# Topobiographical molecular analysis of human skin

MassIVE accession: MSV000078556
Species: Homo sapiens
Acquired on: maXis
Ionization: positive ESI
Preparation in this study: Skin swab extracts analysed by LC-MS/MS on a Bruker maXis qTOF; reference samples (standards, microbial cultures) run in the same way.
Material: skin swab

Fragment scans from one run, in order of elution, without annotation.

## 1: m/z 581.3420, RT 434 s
m/z,Intensity
124.077,0.17
133.082,0.15
142.088,0.15
147.096,0.15
155.095,0.29
175.084,0.15
200.796,0.15
221.131,0.16
250.156,0.15
272.954,0.15
283.175,0.24
353.212,0.22
371.222,1.00
567.445,0.26

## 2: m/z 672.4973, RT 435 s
m/z,Intensity
102.067,0.23
117.088,0.22
124.079,0.21
133.085,0.52
146.091,0.21
175.132,0.23
177.110,0.53
178.114,0.22
199.124,0.25
221.137,0.40
243.149,0.19
285.276,0.18
655.497,1.00
656.501,0.47

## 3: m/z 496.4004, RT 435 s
m/z,Intensity
133.086,0.14
141.115,0.06
177.088,0.16
177.113,0.09
195.108,0.05
199.131,0.05
199.196,0.05
200.204,0.05
204.105,0.06
265.192,0.06
283.172,1.00
284.175,0.19
479.393,0.14
494.287,0.06

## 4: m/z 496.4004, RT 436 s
m/z,Intensity
105.030,0.12
133.083,0.26
155.094,0.16
177.110,0.08
229.218,0.09
283.173,1.00
284.175,0.37
284.206,0.09
299.155,0.08
318.168,0.09
408.136,0.09
451.356,0.15
479.392,0.13
493.315,0.11

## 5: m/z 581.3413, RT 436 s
m/z,Intensity
105.029,0.29
124.080,0.31
133.083,0.65
144.073,0.29
155.096,0.37
175.132,0.29
177.110,1.00
199.121,0.56
212.139,0.30
235.790,0.30
319.688,0.35
321.147,0.30
329.295,0.38
343.901,0.31

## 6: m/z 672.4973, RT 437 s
m/z,Intensity
124.081,0.29
131.067,0.20
133.085,1.00
166.085,0.21
168.103,0.25
175.131,0.23
177.110,0.49
190.119,0.22
199.123,0.22
221.137,0.25
265.162,0.20
353.216,0.19
655.498,0.57
656.501,0.17

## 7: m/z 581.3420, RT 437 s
m/z,Intensity
97.105,0.37
133.085,1.00
134.979,0.45
223.152,0.44
231.146,0.39
234.157,0.42
257.166,0.47
309.102,0.40
358.076,0.40
505.520,0.39
513.927,0.42
567.439,0.98
568.298,0.40
568.444,0.66

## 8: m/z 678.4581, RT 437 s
m/z,Intensity
117.087,0.13
124.078,0.11
133.084,0.20
146.090,0.10
155.095,0.12
175.130,0.11
177.110,0.19
199.121,0.06
221.134,0.15
243.151,0.07
337.102,0.51
338.103,0.11
365.133,1.00
366.138,0.25

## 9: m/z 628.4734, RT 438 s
m/z,Intensity
124.079,0.10
133.084,0.22
155.094,0.17
175.129,0.17
177.109,0.12
221.140,0.13
309.187,0.11
327.194,0.12
329.304,0.17
330.302,0.13
415.248,0.17
611.474,1.00
612.478,0.37
613.478,0.11

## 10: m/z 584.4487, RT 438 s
m/z,Intensity
133.085,0.18
177.111,0.09
221.138,0.06
265.165,0.04
285.277,0.17
286.280,0.04
329.302,0.11
371.225,0.15
523.416,0.05
567.443,1.00
568.446,0.40
569.449,0.11
581.365,0.24
582.371,0.17

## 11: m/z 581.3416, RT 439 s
m/z,Intensity
131.069,0.05
133.084,0.14
177.112,0.17
197.224,0.05
221.138,0.09
241.246,0.05
265.161,0.05
285.278,0.15
309.190,0.09
329.303,0.08
371.225,0.19
461.375,0.05
567.444,1.00
568.449,0.16

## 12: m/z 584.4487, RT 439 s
m/z,Intensity
117.087,0.10
133.084,0.17
137.108,0.08
177.110,0.22
221.136,0.10
285.275,0.22
329.301,0.18
371.229,0.17
523.418,0.08
567.444,1.00
568.450,0.51
569.452,0.14
581.363,0.30
582.363,0.42

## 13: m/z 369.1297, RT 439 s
m/z,Intensity
105.031,0.87
123.043,0.20
177.090,1.00
178.090,0.20
185.010,0.32
239.059,0.39
257.068,0.43
275.077,0.37
289.036,0.22
293.088,0.15
345.090,0.25
361.091,0.20
366.142,0.21
367.138,0.64

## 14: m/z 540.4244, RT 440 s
m/z,Intensity
133.084,0.12
155.096,0.03
177.109,0.20
178.115,0.07
221.137,0.10
241.250,0.03
265.164,0.09
285.276,0.10
286.280,0.04
327.201,0.16
329.303,0.08
523.418,1.00
524.422,0.37
525.421,0.07

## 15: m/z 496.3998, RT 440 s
m/z,Intensity
133.083,0.15
177.086,0.03
177.110,0.09
221.133,0.05
241.255,0.03
283.173,0.29
284.177,0.05
285.277,0.17
286.281,0.04
329.302,0.11
391.335,0.03
479.392,1.00
480.395,0.36
481.401,0.05

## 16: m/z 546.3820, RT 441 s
m/z,Intensity
124.075,0.76
135.095,0.66
143.068,0.63
163.111,0.58
217.190,0.61
244.025,0.53
309.249,0.63
317.151,0.55
349.264,0.63
369.133,0.92
429.227,0.55
485.771,0.63
498.979,0.61
543.452,1.00

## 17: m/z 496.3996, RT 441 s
m/z,Intensity
133.084,0.13
177.110,0.10
197.224,0.05
221.137,0.04
239.146,0.05
241.250,0.03
265.161,0.04
283.172,0.26
285.277,0.16
329.306,0.07
391.337,0.04
479.393,1.00
480.397,0.27
481.399,0.03

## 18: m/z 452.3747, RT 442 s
m/z,Intensity
125.130,0.04
133.084,0.22
177.110,0.12
195.119,0.08
197.224,0.07
221.137,0.05
239.147,0.26
240.151,0.04
285.275,0.10
329.302,0.05
413.177,0.04
435.366,1.00
436.370,0.33
437.371,0.06

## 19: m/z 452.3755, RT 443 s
m/z,Intensity
117.090,0.05
133.084,0.15
141.163,0.05
177.110,0.15
197.224,0.04
239.147,0.29
285.274,0.12
287.284,0.04
329.303,0.04
347.308,0.04
391.337,0.05
435.365,1.00
436.371,0.29
437.375,0.04

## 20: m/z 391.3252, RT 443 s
m/z,Intensity
133.084,0.14
152.061,0.06
153.064,0.05
161.131,0.04
179.058,0.05
195.120,0.23
197.223,0.12
230.973,0.05
233.034,0.05
241.052,0.05
251.044,1.00
252.048,0.20
269.057,0.05
285.278,0.07

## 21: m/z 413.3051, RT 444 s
m/z,Intensity
129.061,0.06
154.081,0.05
177.091,0.07
184.121,0.05
209.187,0.06
268.085,0.06
273.026,1.00
274.031,0.17
283.191,0.08
307.315,0.05
347.112,0.08
349.089,0.06
393.347,0.08
394.344,0.09

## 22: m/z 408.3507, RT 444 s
m/z,Intensity
133.085,0.15
152.059,0.05
175.015,0.07
177.111,0.09
195.121,0.36
196.123,0.10
215.023,0.04
241.250,0.04
251.045,1.00
252.046,0.18
285.274,0.08
391.338,0.92
392.343,0.17
393.344,0.09

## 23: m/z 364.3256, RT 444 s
m/z,Intensity
99.877,0.08
107.068,0.09
127.144,0.14
133.085,0.24
141.160,0.07
151.095,1.00
152.099,0.15
165.078,0.13
197.225,0.08
241.254,0.12
243.089,0.08
342.678,0.09
347.312,0.91
348.316,0.13

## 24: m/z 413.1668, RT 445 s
m/z,Intensity
105.030,0.09
117.068,0.07
144.081,0.06
177.091,0.12
231.206,0.06
252.046,0.07
273.026,1.00
274.030,0.11
292.037,0.06
305.248,0.08
311.056,0.08
349.104,0.11
377.188,0.06
411.138,0.08

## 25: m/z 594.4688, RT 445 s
m/z,Intensity
124.080,0.10
133.083,0.16
145.121,1.00
146.123,0.16
147.123,0.09
168.108,0.08
217.178,0.21
239.884,0.07
274.141,0.07
289.235,0.47
361.294,0.08
433.358,0.13
577.464,0.24
579.472,0.09

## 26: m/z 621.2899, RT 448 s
m/z,Intensity
99.042,0.41
105.034,0.67
117.091,0.56
124.075,0.60
133.086,0.59
177.089,0.47
177.108,0.58
233.075,1.00
265.165,0.62
340.958,0.44
365.129,0.45
401.918,0.44
417.187,0.82
418.185,0.52

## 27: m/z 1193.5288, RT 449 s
m/z,Intensity
115.073,0.12
133.088,0.05
273.028,0.39
274.031,0.11
291.038,0.05
311.238,0.05
413.182,1.00
414.187,0.28
415.192,0.07
431.190,0.06
511.245,0.05
803.382,0.52
804.382,0.28
805.382,0.08

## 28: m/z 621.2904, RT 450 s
m/z,Intensity
105.031,0.74
115.074,0.34
117.088,0.49
124.083,0.40
146.093,0.55
175.133,0.52
177.089,1.00
177.108,0.77
190.119,0.52
199.122,0.34
417.200,0.49
512.716,0.35
618.289,0.51
618.461,0.36

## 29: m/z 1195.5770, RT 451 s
m/z,Intensity
177.089,0.80
183.100,0.33
201.110,1.00
273.027,0.51
273.167,0.44
377.193,0.57
378.197,0.23
401.216,0.44
413.182,0.90
414.187,0.35
473.269,0.23
803.382,0.57
804.384,0.37
1177.613,0.33

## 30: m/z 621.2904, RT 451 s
m/z,Intensity
105.031,0.51
111.041,0.35
133.084,1.00
175.131,0.46
177.090,0.82
177.109,0.70
233.076,0.58
233.171,0.33
234.080,0.37
291.214,0.40
309.183,0.40
417.189,0.41
549.304,0.32
617.781,0.33

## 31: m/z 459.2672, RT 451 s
m/z,Intensity
145.121,0.54
147.045,0.08
149.019,0.12
168.056,0.08
175.012,0.20
193.012,0.08
253.073,0.08
316.182,0.10
319.126,1.00
324.025,0.10
328.280,0.08
457.244,0.12
457.284,0.12
457.347,0.24

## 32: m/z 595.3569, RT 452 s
m/z,Intensity
124.078,0.68
164.092,0.36
166.123,0.39
177.090,0.59
177.109,0.53
196.088,0.38
199.120,0.68
201.109,0.50
221.140,0.38
233.168,0.49
265.084,0.51
377.195,1.00
380.807,0.41
391.197,0.42

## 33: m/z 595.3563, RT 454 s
m/z,Intensity
108.084,0.71
117.089,0.68
124.080,0.71
155.099,0.74
157.106,0.74
163.029,0.66
173.093,0.71
204.157,0.71
219.140,0.68
243.148,0.76
260.898,0.68
273.169,1.00
338.382,0.82
569.669,0.71

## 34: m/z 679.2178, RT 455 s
m/z,Intensity
117.090,0.13
124.078,0.11
133.084,0.16
146.090,0.11
155.095,0.10
175.133,0.08
177.113,0.11
199.121,0.08
221.135,0.08
232.122,0.06
337.102,0.41
338.105,0.11
365.134,1.00
366.138,0.23

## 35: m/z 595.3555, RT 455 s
m/z,Intensity
108.086,0.62
109.103,0.66
124.079,0.89
133.084,0.55
141.023,0.64
146.090,0.60
168.098,0.51
177.106,0.96
264.174,0.55
275.163,0.68
295.696,0.53
377.194,1.00
524.742,0.60
531.967,0.62

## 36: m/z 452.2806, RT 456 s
m/z,Intensity
101.058,0.08
105.031,0.18
123.042,0.10
129.053,0.11
155.072,0.05
175.016,0.07
177.089,1.00
178.092,0.20
251.043,0.04
313.233,0.17
365.130,0.05
413.183,0.13
414.193,0.05
435.273,0.04

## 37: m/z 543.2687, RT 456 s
m/z,Intensity
136.083,0.42
172.108,0.48
200.171,0.40
201.173,0.42
385.117,0.57
386.204,0.40
387.224,0.42
465.155,0.40
472.291,0.47
478.986,0.40
498.488,1.00
507.493,0.47
527.376,0.47
540.415,0.47

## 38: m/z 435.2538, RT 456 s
m/z,Intensity
101.057,0.04
105.033,0.21
111.044,0.08
124.042,0.04
129.055,0.07
162.898,0.04
177.089,1.00
178.092,0.22
251.043,0.06
265.251,0.04
271.255,0.04
313.238,0.08
314.232,0.06
399.324,0.05

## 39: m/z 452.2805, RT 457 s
m/z,Intensity
105.030,0.34
111.039,0.05
117.069,0.06
129.053,0.09
161.131,0.06
175.013,0.05
177.090,1.00
178.092,0.14
201.112,0.09
266.168,0.05
313.234,0.13
365.139,0.06
398.371,0.06
413.179,0.15

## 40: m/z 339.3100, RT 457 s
m/z,Intensity
97.097,0.03
105.031,0.04
109.103,0.03
111.081,0.03
111.119,0.03
115.072,0.03
135.116,0.03
169.192,0.03
177.990,0.04
251.227,0.03
317.999,0.03
321.311,0.03
331.219,0.03
337.103,1.00

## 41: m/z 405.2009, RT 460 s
m/z,Intensity
153.115,0.07
168.111,0.06
175.065,0.06
197.238,0.06
215.088,0.08
218.218,0.06
233.122,0.08
251.123,1.00
252.131,0.07
269.125,0.07
280.197,0.06
365.242,0.07
366.254,0.07
403.378,0.08

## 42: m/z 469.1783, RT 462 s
m/z,Intensity
105.098,0.71
111.113,0.28
177.202,0.87
201.232,0.27
221.167,0.26
239.297,0.25
257.230,0.37
361.322,0.20
379.345,0.49
427.469,0.33
449.662,1.00
450.665,0.31
451.667,0.21
466.703,0.50

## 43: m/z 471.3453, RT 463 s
m/z,Intensity
145.162,0.40
149.181,0.44
177.169,0.42
187.206,0.60
285.289,0.47
320.231,0.46
357.361,0.42
377.308,0.46
409.311,0.44
427.333,0.54
428.336,0.58
453.483,0.56
454.344,0.49
469.348,1.00

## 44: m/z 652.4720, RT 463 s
m/z,Intensity
102.098,0.08
115.111,0.14
124.117,0.07
133.126,0.15
146.136,0.07
147.160,0.08
177.166,0.11
190.179,0.07
221.210,0.12
233.248,0.06
309.375,0.10
337.209,1.00
338.211,0.35
635.671,0.10

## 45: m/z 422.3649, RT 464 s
m/z,Intensity
113.130,0.12
133.083,0.26
171.135,0.08
174.157,0.08
195.119,0.35
196.123,0.17
251.042,0.80
252.049,0.10
288.104,0.08
337.106,0.12
343.344,0.09
405.354,1.00
406.357,0.44
407.355,0.10

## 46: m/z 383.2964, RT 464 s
m/z,Intensity
93.069,0.70
97.044,0.93
110.017,0.89
113.985,0.70
149.022,1.00
162.996,0.89
216.180,0.74
225.056,0.70
321.315,0.89
338.341,0.74
381.116,0.96
381.187,0.70

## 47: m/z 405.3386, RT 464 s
m/z,Intensity
133.085,0.09
134.096,0.09
149.022,0.11
152.992,0.09
153.064,0.10
195.117,0.10
233.033,0.17
251.045,1.00
252.048,0.23
265.066,0.09
269.053,0.09
285.028,0.09
339.211,0.09
399.093,0.10

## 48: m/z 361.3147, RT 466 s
m/z,Intensity
97.099,0.02
105.032,0.29
106.033,0.03
149.022,0.02
163.074,1.00
164.077,0.18
165.079,0.03
321.099,0.02
341.299,0.03

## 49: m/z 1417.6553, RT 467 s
m/z,Intensity
102.064,0.31
111.042,0.38
177.088,0.44
201.110,1.00
253.149,0.28
255.157,0.66
273.166,0.51
377.193,0.89
402.227,0.33
1303.228,0.29
1412.761,0.37
1413.752,0.72
1414.755,0.46
1416.117,0.28

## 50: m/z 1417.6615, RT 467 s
m/z,Intensity
183.100,0.50
201.109,1.00
202.116,0.48
274.161,0.48
329.181,0.48
377.207,0.46
378.197,0.59
383.197,0.46
449.188,0.50
449.323,0.57
906.835,0.57
1413.754,0.57
1414.757,0.65
1414.823,0.59

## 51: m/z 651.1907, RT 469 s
m/z,Intensity
109.107,0.05
117.090,0.10
133.085,0.16
177.106,0.20
179.111,0.05
265.161,0.07
313.163,0.05
337.101,1.00
338.105,0.25
339.105,0.05
340.114,0.06
347.935,0.06
383.905,0.05
547.326,0.05

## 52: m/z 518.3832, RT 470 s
m/z,Intensity
117.069,0.13
125.093,0.17
143.104,0.10
164.108,0.11
177.089,0.38
227.125,1.00
245.136,0.45
246.143,0.16
313.271,0.32
375.233,0.13
481.350,0.41
483.364,0.52
484.367,0.32
507.489,0.12

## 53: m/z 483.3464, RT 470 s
m/z,Intensity
117.064,0.55
132.091,0.52
141.112,0.80
142.116,0.93
171.098,1.00
177.087,0.52
177.110,0.55
189.112,0.59
228.125,0.52
391.347,0.52
449.201,0.55
449.302,0.61
463.367,0.68
481.384,1.00

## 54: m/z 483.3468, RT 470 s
m/z,Intensity
125.098,0.26
133.085,0.34
140.095,0.26
141.113,0.59
142.109,0.26
171.101,0.37
189.112,0.53
227.124,1.00
228.128,0.31
239.230,0.33
435.363,0.36
436.375,0.26
464.387,0.30
481.377,0.29

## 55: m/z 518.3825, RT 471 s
m/z,Intensity
102.066,0.10
177.090,0.38
211.063,0.11
227.124,0.75
228.129,0.11
245.069,0.10
245.136,0.41
246.142,0.14
313.272,0.51
314.271,0.31
366.133,0.11
483.365,1.00
484.369,0.34
486.359,0.13

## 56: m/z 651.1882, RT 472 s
m/z,Intensity
124.078,0.12
157.119,0.05
177.114,0.04
215.138,0.05
265.162,0.04
328.756,0.05
337.102,1.00
337.165,0.08
338.105,0.20
350.216,0.04
365.128,0.04
367.894,0.05
382.866,0.04
405.842,0.04

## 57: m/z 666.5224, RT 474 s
m/z,Intensity
145.120,1.00
146.090,0.25
146.125,0.12
166.123,0.14
175.136,0.12
177.107,0.17
199.122,0.12
217.178,0.17
218.183,0.14
221.131,0.11
243.152,0.15
289.234,0.59
649.524,0.21
650.521,0.17

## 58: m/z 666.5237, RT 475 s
m/z,Intensity
117.090,0.13
124.078,0.09
133.085,0.20
145.120,1.00
146.123,0.10
175.131,0.12
177.108,0.19
217.177,0.26
243.151,0.14
289.233,0.49
361.294,0.14
365.133,0.16
366.133,0.13
649.526,0.14

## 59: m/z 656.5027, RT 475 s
m/z,Intensity
102.065,0.12
108.083,0.12
133.086,0.18
177.112,0.21
190.114,0.13
221.137,0.17
233.168,0.11
265.163,0.15
313.306,0.12
357.334,0.16
415.252,0.12
639.501,1.00
640.506,0.53
641.507,0.11

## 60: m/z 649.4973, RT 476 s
m/z,Intensity
117.090,0.08
133.084,0.09
145.121,0.11
177.110,0.09
197.770,0.05
221.138,0.05
265.168,0.07
293.171,0.05
337.103,1.00
338.109,0.12
339.101,0.06
374.240,0.05
414.657,0.05
485.281,0.05

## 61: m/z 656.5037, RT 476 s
m/z,Intensity
133.084,0.29
175.131,0.12
177.111,0.21
178.111,0.10
221.137,0.17
265.162,0.10
313.311,0.17
337.103,0.09
357.333,0.14
365.136,0.11
415.250,0.18
639.503,1.00
640.504,0.50
641.503,0.16

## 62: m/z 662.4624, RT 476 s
m/z,Intensity
108.083,0.47
117.089,0.62
124.077,0.50
133.082,0.43
145.119,0.69
177.112,0.43
217.172,0.32
221.135,0.80
289.240,0.34
365.132,1.00
366.134,0.44
440.492,0.31
658.542,0.45
660.363,0.31

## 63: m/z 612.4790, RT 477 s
m/z,Intensity
133.084,0.12
177.110,0.13
221.136,0.19
265.160,0.06
313.308,0.19
314.311,0.05
357.335,0.11
358.332,0.04
371.222,0.10
372.230,0.05
595.477,1.00
596.478,0.44
597.481,0.08
598.475,0.07

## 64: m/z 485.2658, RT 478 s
m/z,Intensity
112.087,0.83
141.112,1.00
142.114,0.87
146.087,0.73
161.124,0.70
177.086,0.83
195.120,0.67
207.167,0.83
232.123,0.90
265.248,0.70
269.059,0.70
323.167,0.77
384.182,0.80
394.827,0.73

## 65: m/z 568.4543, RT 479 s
m/z,Intensity
133.085,0.12
177.088,0.09
177.108,0.12
178.094,0.03
221.136,0.05
269.281,0.03
313.309,0.07
327.199,0.21
328.201,0.07
357.333,0.07
507.414,0.03
551.449,1.00
552.454,0.30
553.455,0.14

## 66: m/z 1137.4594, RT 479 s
m/z,Intensity
174.125,0.88
210.122,0.92
213.127,0.88
257.077,0.96
258.006,0.92
282.212,0.92
286.164,0.83
436.171,0.96
552.163,0.88
982.913,1.00
1050.707,0.92
1068.407,0.88
1114.295,0.96
1135.674,0.92

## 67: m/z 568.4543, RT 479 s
m/z,Intensity
133.084,0.30
177.109,0.20
221.135,0.14
265.161,0.06
269.282,0.07
283.171,0.05
313.305,0.16
314.311,0.06
327.201,0.16
328.204,0.04
357.333,0.09
551.449,1.00
552.452,0.42
553.456,0.07

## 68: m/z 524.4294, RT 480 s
m/z,Intensity
133.085,0.16
177.110,0.11
221.134,0.06
269.283,0.04
283.173,0.15
284.175,0.04
313.308,0.15
357.338,0.06
419.369,0.04
507.423,1.00
508.426,0.27
509.429,0.06
521.210,0.04
522.215,0.04

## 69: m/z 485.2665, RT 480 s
m/z,Intensity
78.030,0.20
105.030,0.22
106.031,0.19
112.085,0.19
129.047,0.22
141.113,1.00
177.085,0.21
178.165,0.24
179.095,0.19
225.070,0.26
251.195,0.19
327.060,0.21
327.236,0.21
427.125,0.20

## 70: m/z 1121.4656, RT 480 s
m/z,Intensity
105.034,0.38
177.089,1.00
345.130,0.33
377.198,0.38
599.284,0.61
745.342,0.90
746.343,0.44
799.382,0.40
800.376,0.56
999.488,0.93
1000.492,0.40
1116.573,0.70
1117.573,0.49
1119.573,0.38

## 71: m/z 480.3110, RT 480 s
m/z,Intensity
105.032,0.12
111.043,0.05
123.044,0.05
129.052,0.05
177.089,1.00
178.093,0.16
179.096,0.04
239.145,0.06
269.206,0.06
341.267,0.14
342.267,0.06
463.302,0.10
463.396,0.10
464.397,0.07

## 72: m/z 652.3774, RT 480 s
m/z,Intensity
105.032,0.06
133.085,0.10
177.089,0.54
178.092,0.18
201.109,0.09
221.137,0.06
313.236,0.70
314.239,0.21
337.102,1.00
338.105,0.25
377.195,0.52
378.199,0.09
380.206,0.07
635.374,0.15

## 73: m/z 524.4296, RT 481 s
m/z,Intensity
133.084,0.15
177.112,0.11
225.257,0.03
239.146,0.03
269.278,0.02
283.173,0.17
284.177,0.04
313.309,0.09
314.308,0.03
357.333,0.04
507.423,1.00
508.426,0.27
509.430,0.09
521.214,0.03

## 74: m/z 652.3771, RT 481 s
m/z,Intensity
105.033,0.07
117.086,0.08
175.130,0.08
177.090,0.40
199.120,0.09
265.137,0.07
309.184,0.08
313.233,0.26
314.236,0.07
337.102,1.00
338.103,0.32
339.112,0.08
377.199,0.11
378.199,0.09

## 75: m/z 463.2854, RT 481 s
m/z,Intensity
105.031,0.19
111.041,0.04
123.045,0.05
129.053,0.05
133.084,0.14
163.075,0.04
177.089,1.00
178.092,0.14
222.137,0.04
239.146,0.07
269.208,0.04
313.677,0.04
341.264,0.10
342.269,0.04

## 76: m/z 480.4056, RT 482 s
m/z,Intensity
105.032,0.11
123.042,0.03
133.084,0.06
177.090,1.00
178.093,0.13
239.147,0.20
269.209,0.06
313.306,0.07
341.268,0.07
357.330,0.03
463.301,0.04
463.397,0.55
464.401,0.16
465.401,0.04

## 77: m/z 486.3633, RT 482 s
m/z,Intensity
123.039,0.70
124.080,0.85
141.115,0.79
179.095,0.73
197.005,0.85
215.123,0.73
241.148,0.97
293.246,0.70
331.165,0.67
355.703,0.73
378.081,0.67
453.355,1.00
466.421,0.91
483.942,0.70

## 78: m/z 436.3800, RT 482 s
m/z,Intensity
113.132,0.04
117.090,0.04
133.084,0.14
151.094,0.04
155.178,0.06
177.111,0.08
195.121,0.34
196.123,0.05
226.260,0.04
313.311,0.06
375.340,0.04
419.371,1.00
420.374,0.26
421.376,0.04

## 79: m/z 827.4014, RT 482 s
m/z,Intensity
102.064,0.06
115.073,0.07
117.089,0.12
123.046,0.04
133.084,0.05
175.133,0.08
177.111,0.06
233.174,0.04
234.175,0.06
365.134,0.18
485.284,1.00
486.285,0.27
487.289,0.05
577.301,0.05

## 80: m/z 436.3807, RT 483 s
m/z,Intensity
107.066,0.03
127.145,0.02
133.085,0.13
135.097,0.03
155.177,0.02
177.112,0.08
195.121,0.32
196.123,0.06
225.255,0.02
313.307,0.04
365.123,0.02
419.370,1.00
420.374,0.24
421.377,0.03

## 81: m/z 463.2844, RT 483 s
m/z,Intensity
105.032,0.18
111.042,0.04
129.054,0.11
133.085,0.03
177.089,1.00
178.093,0.12
179.068,0.04
195.103,0.04
271.268,0.04
288.225,0.04
313.300,0.04
341.269,0.10
342.267,0.04
463.282,0.06

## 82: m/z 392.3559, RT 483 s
m/z,Intensity
111.114,0.07
133.084,0.27
149.019,0.04
151.095,1.00
170.198,0.07
175.010,0.04
195.119,0.06
225.254,0.09
251.046,0.15
269.279,0.07
373.926,0.04
375.346,0.70
376.347,0.22
377.354,0.05

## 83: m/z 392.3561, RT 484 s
m/z,Intensity
89.056,0.11
133.084,0.28
134.088,0.09
151.094,1.00
152.098,0.10
153.100,0.06
177.089,0.07
225.257,0.15
251.045,0.29
252.046,0.14
287.298,0.07
313.308,0.09
375.344,0.91
376.346,0.26

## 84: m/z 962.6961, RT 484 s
m/z,Intensity
111.041,0.44
115.109,0.36
133.084,0.62
173.151,0.52
211.098,0.37
231.189,0.55
278.175,0.38
289.236,1.00
314.688,0.41
324.795,0.45
365.138,0.40
377.065,0.36
485.281,0.47
945.698,0.56

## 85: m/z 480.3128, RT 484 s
m/z,Intensity
105.033,0.32
123.042,0.16
129.054,0.11
141.109,0.09
173.152,0.20
177.090,1.00
178.093,0.23
179.098,0.08
243.903,0.08
269.208,0.12
291.207,0.09
341.269,0.14
463.306,0.08
463.391,0.08

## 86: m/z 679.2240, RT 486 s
m/z,Intensity
117.088,0.08
124.083,0.03
133.080,0.05
175.130,0.03
337.102,0.59
338.104,0.12
339.107,0.02
357.223,0.02
365.134,1.00
366.136,0.20
367.137,0.02
446.303,0.02
504.824,0.02
662.511,0.02

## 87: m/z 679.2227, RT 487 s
m/z,Intensity
115.074,0.04
117.090,0.02
139.078,0.03
146.092,0.02
175.132,0.06
177.110,0.04
337.102,0.63
338.105,0.12
339.108,0.04
365.133,1.00
366.138,0.24
367.132,0.02
414.248,0.02
677.442,0.03

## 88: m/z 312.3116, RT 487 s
m/z,Intensity
105.030,0.25
129.059,0.27
136.037,0.28
143.954,0.28
149.057,1.00
165.095,0.23
168.002,0.37
195.137,0.28
279.207,0.25
310.309,0.41

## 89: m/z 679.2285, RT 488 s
m/z,Intensity
117.090,0.04
133.083,0.03
175.131,0.02
177.111,0.03
199.124,0.03
221.134,0.03
243.145,0.02
337.103,0.44
338.103,0.08
339.109,0.03
365.133,1.00
366.135,0.28
367.137,0.07

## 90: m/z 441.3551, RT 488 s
m/z,Intensity
105.069,0.21
107.087,0.23
133.100,0.48
143.094,0.22
149.092,1.00
163.145,0.21
173.132,0.41
203.175,0.39
240.146,0.23
271.213,0.22
329.308,0.22
421.358,0.22
439.216,0.22
439.356,0.46

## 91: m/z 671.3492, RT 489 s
m/z,Intensity
102.065,0.74
105.032,0.44
113.064,0.58
115.072,0.79
117.088,0.54
133.086,0.60
164.105,0.47
166.087,0.56
175.131,0.68
177.108,1.00
178.111,0.81
221.139,0.46
337.104,0.46
639.451,0.51
